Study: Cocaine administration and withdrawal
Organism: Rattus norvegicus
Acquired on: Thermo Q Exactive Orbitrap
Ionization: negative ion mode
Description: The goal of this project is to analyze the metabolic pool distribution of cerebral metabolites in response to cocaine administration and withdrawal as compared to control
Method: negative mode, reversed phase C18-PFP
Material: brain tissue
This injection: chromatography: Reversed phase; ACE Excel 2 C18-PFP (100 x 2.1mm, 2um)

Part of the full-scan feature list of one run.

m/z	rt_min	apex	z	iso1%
733.4	0.66	1.8e4	-	-
986.9	0.66	1.7e4	-	-
536.9	0.66	1.7e4	-	-
588.0	0.66	1.7e4	-	-
722.7	0.66	1.6e4	-	-
492.6	0.66	1.6e4	-	-
555.9	0.66	1.6e4	-	-
212.0	0.66	1.5e4	-	-
593.9	0.66	1.5e4	-	-
934.8	0.66	1.4e4	-	-
412.0	0.66	1.4e4	-	-
945.9	0.66	1.4e4	-	-
886.0	0.66	1.3e4	-	-
663.8	0.66	1.3e4	-	-
393.1	0.66	3.8e4	-	-
848.7	0.66	3.6e4	-	-
723.8	0.66	3.2e4	-	-
422.9	0.66	3.0e4	-	-
410.0	0.66	2.9e4	-	-
438.9	0.66	2.8e4	-	-
371.0	0.66	2.8e4	-	-
640.1	0.66	2.7e4	-	-
789.8	0.66	2.6e4	-	-
620.8	0.66	2.6e4	-	-
846.7	0.66	2.5e4	-	-
558.8	0.66	2.5e4	-	-
539.8	0.66	2.4e4	-	-
303.2	0.66	2.3e4	-	-
821.4	0.66	2.3e4	-	-
203.0	0.66	2.3e4	-	-
474.1	0.66	2.2e4	-	-
487.7	0.66	2.2e4	-	-
503.8	0.66	2.2e4	-	-
852.0	0.66	2.1e4	-	-
995.1	0.66	2.1e4	-	-
721.7	0.66	2.0e4	-	-
643.1	0.66	1.9e4	-	-
577.0	0.66	1.9e4	-	-
413.1	0.66	1.8e4	-	-
585.8	0.66	1.8e4	-	-
905.7	0.66	1.8e4	-	-
627.6	0.66	1.7e4	-	-
757.0	0.66	1.7e4	-	-
817.7	0.66	1.7e4	-	-
967.6	0.66	1.7e4	-	-
459.9	0.66	1.7e4	-	-
170.3	0.66	1.6e4	-	-
578.2	0.66	1.6e4	-	-
201.0	0.67	3.7e4	-	-
130.1	0.67	3.6e4	-	-
277.0	0.67	3.4e4	-	-
116.1	0.67	3.3e4	-	-
442.0	0.67	3.2e4	-	-
274.1	0.67	3.1e4	-	-
163.1	0.67	3.0e4	-	-
794.2	0.67	2.9e4	-	-
331.1	0.67	2.7e4	-	-
226.0	0.67	2.6e4	-	-
880.6	0.67	2.4e4	-	-
747.4	0.67	2.4e4	-	-
177.1	0.67	2.2e4	-	-
362.0	0.67	2.1e4	-	-
903.6	0.67	2.1e4	-	-
770.1	0.67	2.0e4	-	-
421.9	0.67	2.0e4	-	-
427.9	0.67	1.9e4	-	-
542.7	0.67	1.9e4	-	-
930.6	0.67	1.8e4	-	-
936.7	0.67	1.8e4	-	-
153.1	0.67	1.8e4	-	-
470.3	0.67	1.7e4	-	-
557.1	0.67	1.5e4	-	-
447.0	0.67	1.5e4	-	-
435.0	0.67	1.4e4	-	-
310.1	0.68	3.6e4	-	-
364.0	0.68	3.5e4	-	-
218.9	0.68	3.5e4	-	-
396.2	0.68	3.4e4	-	-
411.0	0.68	3.1e4	-	-
175.1	0.68	3.0e4	-	-
349.0	0.68	3.0e4	-	-
584.0	0.68	2.9e4	1	58
231.1	0.68	2.6e4	-	-
468.9	0.68	1.8e4	-	-
550.2	0.68	1.8e4	-	-
979.9	0.68	1.7e4	-	-
223.0	0.68	1.5e4	-	-
715.7	0.68	1.4e4	-	-
242.1	0.68	1.4e4	-	-
637.9	0.68	1.4e4	-	-
127.0	0.68	1.2e4	-	-
363.1	0.68	3.2e4	-	-
103.0	0.68	2.9e4	-	-
151.1	0.68	2.9e4	-	-
228.1	0.68	2.5e4	-	-
340.0	0.68	2.5e4	-	-
257.2	0.68	2.2e4	-	-
844.7	0.68	2.2e4	-	-
565.9	0.68	2.2e4	-	-
727.0	0.68	2.2e4	-	-
